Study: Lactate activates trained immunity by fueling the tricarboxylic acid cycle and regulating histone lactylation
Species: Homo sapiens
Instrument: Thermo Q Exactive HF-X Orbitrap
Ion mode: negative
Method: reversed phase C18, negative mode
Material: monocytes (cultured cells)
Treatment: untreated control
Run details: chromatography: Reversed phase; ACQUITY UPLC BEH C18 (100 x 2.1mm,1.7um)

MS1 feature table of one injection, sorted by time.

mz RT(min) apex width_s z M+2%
325.1848 10.07 1.4e5 5 - -
280.2437 10.07 1.3e5 3 - -
311.1690 10.07 1.3e5 7 - -
339.2008 10.07 1.1e5 8 - -
280.5247 10.07 6.6e4 3 - -
375.2583 10.07 6.1e4 6 - -
277.9499 10.09 7.0e4 4 - -
390.2689 10.10 2.8e6 5 1 4
344.2814 10.10 2.1e5 2 1 -
353.2705 10.10 1.8e5 3 - -
267.2333 10.14 3.1e5 4 1 1
325.2758 10.14 2.6e5 4 1 3
329.2492 10.15 2.4e7 7 - -
331.2556 10.15 6.6e5 7 1 -
375.2762 10.19 5.9e5 3 1 -
365.2473 10.19 9.4e4 3 - -
330.2525 10.20 5.8e6 7 - -
397.2366 10.20 4.8e5 4 1 3
329.2583 10.20 1.5e5 3 1 -
370.2972 10.20 1.0e5 4 1 -
317.2495 10.20 9.3e4 4 1 -
285.2592 10.20 8.7e4 3 1 -
329.2608 10.21 1.8e5 7 1 -
305.2491 10.23 1.3e7 4 1 2
373.2370 10.23 2.0e5 4 1 -
255.2333 10.27 1.5e7 4 1 1
301.2391 10.27 2.6e5 4 1 -
168.9492 10.27 1.7e5 8 - -
311.1690 10.27 1.3e5 5 1 -
325.1849 10.27 9.8e4 5 1 -
351.2912 10.27 7.4e4 4 1 -
375.2763 10.29 1.3e6 3 1 -
365.2477 10.29 9.1e5 4 1 -
323.2210 10.29 2.3e5 5 1 -
293.2490 10.29 1.5e5 4 1 -
391.2083 10.29 6.1e4 5 - -
368.2490 10.30 5.9e5 5 1 -
355.2651 10.33 3.9e6 3 1 3
349.2368 10.37 7.6e5 4 1 -
297.1529 10.37 9.7e4 3 1 -
